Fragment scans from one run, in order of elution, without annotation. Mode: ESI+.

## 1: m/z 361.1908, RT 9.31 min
{"x": [163.0742, 105.0339, 164.0812, 165.0803, 175.9542, 106.0363, 107.9660, 195.1210, 194.0062],
 "height": [1000, 308, 93, 78, 67, 60, 60, 60, 54]}

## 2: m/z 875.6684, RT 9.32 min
{"x": [117.0892, 175.1328, 233.1766, 166.1275, 496.3209, 679.4502, 115.0727, 737.5030, 244.1620, 541.4225, 641.9392, 487.3177, 583.9012, 438.2961, 795.5472, 801.4968, 264.1807, 292.2260, 370.2319, 757.5088, 789.6757, 481.6957],
 "height": [1000, 932, 414, 316, 316, 316, 271, 271, 263, 256, 233, 226, 218, 211, 211, 203, 195, 195, 195, 195, 195, 188]}

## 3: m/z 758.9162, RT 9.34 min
{"x": [758.9085, 173.1529, 117.0898, 175.1324, 233.1748, 174.1569, 563.3743, 756.5309, 446.9916, 702.4777, 115.1117, 524.8467, 149.1270, 257.1704, 732.8722, 327.7584, 350.2272, 752.9099, 753.2351, 753.9077, 207.1425, 272.1899],
 "height": [1000, 215, 208, 189, 177, 162, 109, 109, 106, 106, 102, 98, 94, 94, 94, 91, 91, 91, 91, 91, 87, 87]}

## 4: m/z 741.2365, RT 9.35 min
{"x": [739.5626, 739.2256, 115.1107, 733.8829, 733.5468, 173.1540, 117.0885, 175.1314, 233.1728, 735.5359, 231.1944, 739.1250, 487.3195, 174.1528, 291.2212, 429.2796, 734.2156, 659.4809, 737.1854],
 "height": [1000, 801, 201, 185, 151, 147, 144, 143, 133, 91, 83, 77, 71, 60, 52, 52, 52, 50, 50]}

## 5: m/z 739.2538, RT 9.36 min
{"x": [173.1514, 115.1113, 733.5505, 233.1754, 117.0910, 733.8830, 115.0754, 231.1977, 734.5544, 175.1317, 735.8695, 736.5436, 737.5055, 735.5468, 291.2136, 214.1538, 737.6494, 174.1575, 736.2126, 679.4631, 289.2351, 622.4237],
 "height": [1000, 509, 465, 434, 407, 381, 345, 345, 283, 270, 261, 261, 239, 230, 212, 208, 173, 168, 168, 164, 159, 155]}

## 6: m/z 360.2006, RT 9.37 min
{"x": [163.0754, 105.0334, 164.0764, 162.9035, 208.9146, 190.9062, 184.8917, 305.1760, 123.0753, 296.0655, 165.0790],
 "height": [1000, 479, 114, 77, 74, 71, 68, 63, 57, 54, 51]}

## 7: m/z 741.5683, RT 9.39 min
{"x": [739.5632, 739.8956, 739.2254, 173.1529, 231.1926, 117.0895, 733.5507, 233.1753, 734.2246, 115.1111, 174.1594, 733.8817, 175.1337, 737.6317, 735.5394, 734.8954, 735.2053, 291.2150, 214.1562, 429.2827, 157.1215, 735.8851],
 "height": [1000, 943, 806, 348, 199, 195, 173, 171, 154, 149, 149, 149, 138, 112, 99, 93, 93, 85, 78, 76, 73, 73]}

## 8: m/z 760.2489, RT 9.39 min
{"x": [758.5715, 173.1528, 117.0893, 233.1734, 115.1091, 175.1312, 758.0570, 291.2162, 757.5676, 299.2366, 347.2800, 756.6418, 757.0709, 757.3748, 151.1173, 275.1996, 427.2735, 679.4579, 428.3029, 466.3174, 655.4972, 109.1002],
 "height": [1000, 557, 548, 548, 357, 339, 322, 287, 270, 261, 261, 261, 252, 244, 235, 235, 235, 235, 226, 209, 209, 200]}

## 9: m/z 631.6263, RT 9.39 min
{"x": [283.2625, 284.2633, 255.2327, 628.4744, 613.5732, 629.4501, 261.2228, 108.0850, 297.1237, 169.0506, 243.1660, 375.3401, 285.2673, 286.2771, 101.0058, 117.0911, 275.1403, 291.2211, 269.7258, 123.0798, 149.0203, 208.9176],
 "height": [1000, 268, 257, 222, 184, 115, 111, 107, 103, 96, 96, 96, 92, 84, 80, 80, 80, 80, 77, 73, 73, 73]}

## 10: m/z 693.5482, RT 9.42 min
{"x": [691.5181, 292.2983, 685.5142, 691.2512, 691.7675, 691.0206, 686.9950, 255.2321, 108.0809, 310.3088, 328.3165, 679.6846, 687.1879, 435.8187, 622.4293, 408.2731, 686.7819, 612.9103, 613.4257, 686.0211, 269.7161, 686.4880],
 "height": [1000, 962, 905, 830, 755, 736, 661, 604, 585, 566, 566, 547, 547, 528, 528, 509, 509, 491, 491, 491, 472, 472]}

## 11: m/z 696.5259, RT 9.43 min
{"x": [694.0297, 693.5300, 694.5409, 115.1118, 309.2777, 693.7388, 685.0202, 233.1709, 453.3539, 117.0898, 545.8594, 677.6698, 694.2407, 347.3367, 678.6743, 688.4845, 282.2761, 127.0865, 292.3003, 667.5139, 165.9271, 174.1709],
 "height": [1000, 625, 304, 270, 222, 147, 130, 126, 126, 109, 109, 102, 102, 99, 99, 99, 96, 89, 89, 89, 85, 85]}

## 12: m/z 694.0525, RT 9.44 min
{"x": [173.1528, 689.7421, 117.0888, 687.2427, 691.7445, 496.3304, 691.0089, 175.1310, 525.3390, 691.0507, 685.5316, 256.2341, 115.1126, 687.4966, 282.2795, 467.3112, 676.6602, 690.6237, 691.5045, 264.2650, 691.2410, 641.4429],
 "height": [1000, 884, 812, 739, 725, 710, 667, 652, 609, 580, 565, 536, 522, 522, 493, 493, 493, 493, 493, 478, 478, 464]}

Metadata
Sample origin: Homo sapiens
Mass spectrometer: maXis
Material: skin swab
Study: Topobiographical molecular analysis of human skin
